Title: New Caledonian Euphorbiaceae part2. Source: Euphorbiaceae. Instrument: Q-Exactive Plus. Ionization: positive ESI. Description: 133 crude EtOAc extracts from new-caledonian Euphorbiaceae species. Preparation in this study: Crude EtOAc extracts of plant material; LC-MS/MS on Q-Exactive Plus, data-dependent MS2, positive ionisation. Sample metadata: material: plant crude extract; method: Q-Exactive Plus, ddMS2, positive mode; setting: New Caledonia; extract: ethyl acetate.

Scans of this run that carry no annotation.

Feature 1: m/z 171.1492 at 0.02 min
strong (>30%): 171.1493 89.0714 72.0450
medium (5-30%): 83.0860

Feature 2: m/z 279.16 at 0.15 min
strong (>30%): 149.0233
weak (<5%): 247.9233 219.0555 81.0921

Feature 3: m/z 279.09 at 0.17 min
strong (>30%): 279.0939 149.0233
medium (5-30%): 71.0860
weak (<5%): 159.8163 57.0704

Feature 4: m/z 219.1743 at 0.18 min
strong (>30%): 219.1751
medium (5-30%): 173.0555 107.0314 92.8574 76.9710

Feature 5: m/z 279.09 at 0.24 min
strong (>30%): 149.0234
medium (5-30%): 279.0940 65.0661
weak (<5%): 219.2496

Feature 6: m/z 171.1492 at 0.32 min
strong (>30%): 171.1490 89.0714 72.0450
medium (5-30%): 83.0861
weak (<5%): 55.0550

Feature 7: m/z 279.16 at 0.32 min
strong (>30%): 149.0233
medium (5-30%): 57.0705
weak (<5%): 228.9572 89.0015

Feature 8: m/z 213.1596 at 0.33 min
strong (>30%): 88.0761
medium (5-30%): 213.1603 134.3723 109.9148 93.2417 83.6550 81.6178 80.7784 72.8441 69.3748 65.8138 65.8100 51.2044

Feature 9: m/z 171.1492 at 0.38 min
strong (>30%): 171.1492 89.0714 72.0450
medium (5-30%): 83.0862
weak (<5%): 106.1437

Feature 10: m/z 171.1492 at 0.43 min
strong (>30%): 171.1493 89.0714 72.0451
medium (5-30%): 90.0750 83.0860

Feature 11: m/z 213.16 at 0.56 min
strong (>30%): 88.0762
medium (5-30%): 213.1600 118.9116

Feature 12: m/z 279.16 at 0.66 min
strong (>30%): 149.0234
medium (5-30%): 219.0572
weak (<5%): 83.0790

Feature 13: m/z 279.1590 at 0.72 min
strong (>30%): 149.0235
weak (<5%): 219.0562 206.8753 57.0707

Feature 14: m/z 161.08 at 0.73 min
strong (>30%): 161.0829 120.0556 119.0857 112.0816 105.0701 93.0453 68.0500

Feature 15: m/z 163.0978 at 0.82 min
strong (>30%): 163.0977 122.0715 81.0452 54.0346
medium (5-30%): 140.0818 136.0869 123.0803 121.0763 121.0637 113.9639 97.0764 95.0608
weak (<5%): 146.0713 120.0561 82.0531

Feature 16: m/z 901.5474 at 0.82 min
strong (>30%): 545.2182
medium (5-30%): 605.2393 574.2178 573.2127 555.2028 546.2216 535.2352 529.2235 518.2294 517.2233 499.2120 473.1935
weak (<5%): 606.2408 563.2256 562.2198 561.2132 530.2272 527.2059 501.2377 500.2126 69.0705

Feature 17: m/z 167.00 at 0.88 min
strong (>30%): 157.0110 142.9670 134.9199 79.0218 61.0114
medium (5-30%): 152.9304 150.9509 143.9670 141.0160 139.0004 117.9597 116.9094 115.9841 115.9644 114.9864 90.9482 88.9530 78.0140 72.9377 71.9300 62.9906 62.0191

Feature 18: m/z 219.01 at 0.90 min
strong (>30%): 192.9622 159.0066 157.0110 150.9510 134.9562
medium (5-30%): 219.0100 200.9998 196.9566 178.9459 174.9514 168.9614 158.0139 152.9664 139.0007 61.0114
weak (<5%): 158.9539 133.9594

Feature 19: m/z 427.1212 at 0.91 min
strong (>30%): 427.1213 203.0529
medium (5-30%): 247.0575
weak (<5%): 201.9437 187.2202 83.0874 72.0688 63.9963

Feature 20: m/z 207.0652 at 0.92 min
strong (>30%): 147.0440 107.0494 79.0548
medium (5-30%): 207.0650 175.0390 119.0493 101.0237 91.0546 68.9977
weak (<5%): 193.0495 189.0542 184.9691 148.0470 121.0649 113.0234 108.0526

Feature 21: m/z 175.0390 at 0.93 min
strong (>30%): 147.0441 119.0494 91.0547
medium (5-30%): 175.0389 132.9583 107.0495 95.0132 79.0548
weak (<5%): 150.9689 148.0475 134.9561 92.0581 61.0113

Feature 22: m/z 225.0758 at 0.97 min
strong (>30%): 206.0813 175.0390 165.0067 147.0441 119.0494 107.0495 101.0237 95.0496 79.0548
medium (5-30%): 207.0648 193.0499 174.0550 165.0543 148.0472 146.9964 137.0119 125.0600 123.0442 97.0650 91.0546 68.9977 62.0192

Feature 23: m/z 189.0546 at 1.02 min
strong (>30%): 189.0546
medium (5-30%): 161.0598 129.0336
weak (<5%): 162.0626 146.0359 144.9473 133.0645 131.0493 130.0365 118.0414 105.0702 79.0219

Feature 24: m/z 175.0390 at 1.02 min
strong (>30%): 147.0441 119.0494 91.0547
medium (5-30%): 175.0389 132.9583
weak (<5%): 92.0580 79.0548

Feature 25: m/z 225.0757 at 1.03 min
strong (>30%): 175.0390 147.0441 119.0494 95.0496 91.0546
medium (5-30%): 193.0492 189.0546 165.0548 165.0067 148.0474 146.9960 137.0597 137.0116 123.0441 121.0650 109.0650 107.0495 93.0702 81.0703 79.0547 67.0548 62.0192

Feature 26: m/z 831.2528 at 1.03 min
strong (>30%): 427.1209
medium (5-30%): 428.1240 265.0680
weak (<5%): 247.0577 233.0417 63.9739

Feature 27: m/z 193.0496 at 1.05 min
strong (>30%): 147.0441 119.0494 91.0547
medium (5-30%): 193.0492 188.9246 175.0390 165.0547 161.0598 150.9515 135.0442 133.0648 123.0443 116.9300 109.0652 107.0494 105.0703 95.0495 88.9529 81.0704 79.0548 67.0548 61.0114

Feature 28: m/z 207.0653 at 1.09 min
strong (>30%): 189.0545
medium (5-30%): 207.0651 190.0578 177.0546 175.0389 147.0440 145.0284 129.0335 119.0493 91.0546

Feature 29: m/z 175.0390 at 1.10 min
strong (>30%): 147.0441 119.0494 91.0547
medium (5-30%): 175.0390 132.9583
weak (<5%): 92.0579 79.0548

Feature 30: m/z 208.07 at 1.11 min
strong (>30%): 189.0546
medium (5-30%): 190.0579 177.0547 175.0390 147.0441 145.0284 129.0336 119.0494 91.0547
weak (<5%): 148.0474 120.0526
